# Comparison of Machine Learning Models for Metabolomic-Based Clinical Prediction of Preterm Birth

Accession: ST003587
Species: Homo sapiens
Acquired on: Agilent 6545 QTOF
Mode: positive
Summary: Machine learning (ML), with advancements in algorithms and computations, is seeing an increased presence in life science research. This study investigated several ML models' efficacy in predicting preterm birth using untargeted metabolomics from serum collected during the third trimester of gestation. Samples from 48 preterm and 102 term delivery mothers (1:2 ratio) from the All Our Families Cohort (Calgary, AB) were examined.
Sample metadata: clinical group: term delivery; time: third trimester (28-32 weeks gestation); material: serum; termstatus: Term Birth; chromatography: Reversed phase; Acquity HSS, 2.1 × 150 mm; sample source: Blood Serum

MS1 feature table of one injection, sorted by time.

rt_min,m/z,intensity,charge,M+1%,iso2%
1.47,117.054,1.7e3,-,-,-
1.47,107.523,7.4e2,-,-,-
1.47,131.001,1.9e3,-,-,-
1.47,133.535,6.2e2,-,-,-
1.48,66.004,2.1e3,-,-,-
1.48,158.051,1.0e3,-,-,-
1.48,311.065,8.7e2,-,-,-
1.48,226.068,5.8e2,-,-,-
1.48,177.041,4.8e2,-,-,-
1.48,188.000,1.2e3,-,-,-
1.48,219.017,9.3e2,-,-,-
1.49,240.084,2.7e3,-,-,-
1.49,224.128,1.3e3,-,-,-
1.49,146.118,6.4e2,-,-,-
1.50,211.068,7.3e2,-,-,-
1.50,175.059,4.7e2,-,-,-
1.51,215.053,2.9e3,-,-,-
1.51,215.089,1.5e3,-,-,-
1.51,218.103,7.3e2,-,-,-
1.52,228.084,1.7e3,-,-,-
1.52,291.069,1.0e3,-,-,-
1.52,249.028,7.9e2,-,-,-
1.52,162.998,6.3e2,-,-,-
1.52,334.092,1.2e3,-,-,-
1.52,176.029,8.1e2,-,-,-
1.52,213.122,7.8e2,-,-,-
1.53,165.054,1.3e3,-,-,-
1.53,240.123,5.3e2,-,-,-
1.53,136.075,2.0e3,-,-,-
1.53,228.123,1.2e3,-,-,-
1.53,196.096,7.0e2,-,-,-
1.54,189.007,6.8e2,-,-,-
1.54,186.149,5.4e2,-,-,-
1.55,229.067,1.3e3,-,-,-
1.55,327.095,1.2e3,-,-,-
1.55,191.023,9.1e2,-,-,-
1.55,251.021,4.8e2,-,-,-
1.55,136.048,4.7e2,-,-,-
1.55,235.048,1.6e3,-,-,-
1.55,108.530,4.9e2,-,-,-
1.56,366.143,5.1e2,-,-,-
1.57,154.084,1.0e3,-,-,-
1.57,163.047,7.7e2,-,-,-
1.57,242.099,6.3e2,-,-,-
1.57,272.086,4.5e2,-,-,-
1.57,316.136,2.4e3,-,-,-
1.57,176.066,2.0e3,-,-,-
1.58,109.076,2.0e3,-,-,-
1.58,100.076,6.9e2,-,-,-
1.58,83.020,4.8e2,-,-,-
1.58,327.190,9.8e2,-,-,-
1.59,365.141,1.2e3,-,-,-
1.61,254.110,7.8e2,-,-,-
1.61,190.108,7.6e2,-,-,-
1.62,138.053,1.9e3,-,-,-
1.62,98.060,1.4e3,-,-,-
1.62,258.094,5.2e2,-,-,-
1.63,191.972,7.0e2,-,-,-
1.64,114.025,5.0e2,-,-,-
1.66,231.084,2.2e3,-,-,-
1.66,230.157,6.9e2,-,-,-
1.66,311.132,5.1e2,-,-,-
1.66,241.067,5.2e2,-,-,-
1.68,251.136,1.3e3,-,-,-
1.68,75.010,1.1e3,-,-,-
1.69,105.935,5.6e2,-,-,-
1.70,218.138,1.2e3,-,-,-
1.70,247.105,7.1e2,-,-,-
1.70,88.076,6.9e2,-,-,-
1.70,129.066,5.5e2,-,-,-
1.71,116.070,2.9e3,-,-,-
1.71,152.069,9.1e2,-,-,-
1.71,246.206,9.0e2,-,-,-
1.71,153.066,2.7e3,-,-,-
1.72,225.123,5.9e2,-,-,-
1.72,204.123,8.4e2,-,-,-
1.72,102.001,6.3e2,-,-,-
1.73,172.096,2.8e3,-,-,-
1.73,289.089,2.8e3,1,11,-
1.73,165.061,6.2e2,-,-,-
1.75,226.144,2.6e3,-,-,-
1.75,175.059,1.6e3,-,-,-
1.76,162.036,1.1e3,-,-,-
1.76,237.035,8.1e2,-,-,-
1.76,229.087,7.3e2,-,-,-
1.77,198.148,1.4e3,-,-,-
1.77,253.068,1.0e3,-,-,-
1.78,133.051,7.2e2,-,-,-
1.78,166.048,4.9e2,-,-,-
1.79,197.079,5.6e2,-,-,-
1.79,97.969,5.2e2,-,-,-
1.79,155.068,1.8e3,-,-,-
1.79,188.128,6.4e2,-,-,-
1.80,87.019,5.2e2,-,-,-
1.81,169.056,1.2e3,-,-,-
1.82,169.058,1.2e3,-,-,-
1.82,193.997,9.8e2,-,-,-
1.82,179.079,7.6e2,-,-,-
1.82,184.058,5.0e2,-,-,-
1.83,321.016,5.3e2,-,-,-
1.83,130.526,4.5e2,-,-,-
1.83,203.139,3.0e3,1,11,-
1.83,95.026,6.6e2,-,-,-
1.83,198.989,4.6e2,-,-,-
1.84,344.133,1.3e3,-,-,-
1.84,242.139,9.0e2,-,-,-
1.84,227.052,4.5e2,-,-,-
1.84,147.052,5.3e2,-,-,-
1.86,264.120,6.2e2,-,-,-
1.87,235.048,1.5e3,-,-,-
1.87,151.096,1.1e3,-,-,-
1.87,143.067,1.9e3,-,-,-
1.87,90.948,9.9e2,-,-,-
1.88,201.073,8.7e2,-,-,-
1.88,247.114,5.5e2,-,-,-
1.88,113.030,4.9e2,-,-,-
1.88,255.084,1.4e3,-,-,-
1.88,259.078,1.0e3,-,-,-
1.88,275.109,9.1e2,-,-,-
1.89,72.937,1.2e3,-,-,-
1.90,187.057,1.7e3,-,-,-
1.90,182.985,1.0e3,-,-,-
1.90,314.120,6.0e2,-,-,-
1.90,210.074,1.9e3,-,-,-
1.90,116.016,1.0e3,-,-,-
1.90,157.047,7.8e2,-,-,-
1.90,149.037,4.5e2,-,-,-
1.91,293.147,2.0e3,-,-,-
1.92,171.020,2.1e3,-,-,-
1.93,196.095,1.6e3,-,-,-
1.93,90.091,1.0e3,-,-,-
1.94,100.076,1.2e3,-,-,-
1.94,124.544,5.9e2,-,-,-
1.94,269.113,5.9e2,-,-,-
1.95,269.185,1.2e3,-,-,-
1.95,186.082,2.7e3,-,-,-
1.95,124.991,5.5e2,-,-,-
1.96,217.038,6.6e2,-,-,-
1.97,113.523,2.3e3,-,-,-
1.97,141.072,1.4e3,-,-,-
1.97,231.084,2.9e3,-,-,-
1.97,181.058,1.0e3,-,-,-
1.97,189.012,1.0e3,-,-,-
1.97,277.059,8.0e2,-,-,-
1.97,231.017,5.6e2,-,-,-
1.97,159.076,4.8e2,-,-,-
1.98,139.034,2.7e3,-,-,-
1.98,167.001,4.6e2,-,-,-
1.99,246.206,8.4e2,-,-,-
1.99,166.040,5.2e2,-,-,-
2.00,273.094,8.1e2,-,-,-
2.00,162.057,5.6e2,-,-,-
2.00,204.123,1.4e3,-,-,-
2.01,183.063,8.2e2,-,-,-
2.01,290.092,6.6e2,-,-,-
2.01,223.105,2.2e3,-,-,-
2.01,440.174,6.7e2,-,-,-
2.02,88.075,6.7e2,-,-,-
2.03,247.072,2.5e3,-,-,-
2.03,239.077,2.4e3,-,-,-
2.04,228.574,1.1e3,-,-,-
2.04,261.059,8.1e2,-,-,-
2.04,159.529,6.2e2,-,-,-
2.04,217.154,2.3e3,1,11,-
2.04,253.118,8.5e2,-,-,-
2.04,185.039,6.8e2,-,-,-
2.05,101.116,9.8e2,-,-,-
2.07,321.141,5.2e2,-,-,-
2.07,188.128,4.6e2,-,-,-
2.08,239.175,7.8e2,-,-,-
2.09,246.103,1.4e3,-,-,-
2.09,144.048,2.2e3,-,-,-
2.10,159.065,5.3e2,-,-,-
2.11,174.112,5.9e2,-,-,-
2.11,189.043,1.5e3,-,-,-
2.12,316.136,3.0e3,1,13,-
2.12,127.073,1.1e3,-,-,-
2.12,118.046,6.9e2,-,-,-
2.12,158.027,6.8e2,-,-,-
2.13,122.097,1.4e3,-,-,-
2.13,276.143,1.2e3,-,-,-
2.13,198.074,1.8e3,-,-,-
2.14,166.047,6.6e2,-,-,-
2.14,77.513,6.1e2,-,-,-
2.16,187.094,2.4e3,-,-,-
2.17,242.100,8.5e2,-,-,-
2.17,289.125,5.0e2,-,-,-
2.17,129.959,5.0e2,-,-,-
2.18,191.079,2.2e3,-,-,-
2.18,101.060,8.1e2,-,-,-
2.18,88.510,6.3e2,-,-,-
2.19,227.052,9.4e2,-,-,-
2.20,186.074,6.7e2,-,-,-
2.21,98.518,9.4e2,-,-,-
2.21,240.084,7.8e2,-,-,-
2.21,132.053,6.8e2,-,-,-
2.21,210.074,4.5e2,-,-,-
2.22,142.939,6.0e2,-,-,-
2.22,124.028,1.3e3,-,-,-
2.22,320.095,1.1e3,-,-,-
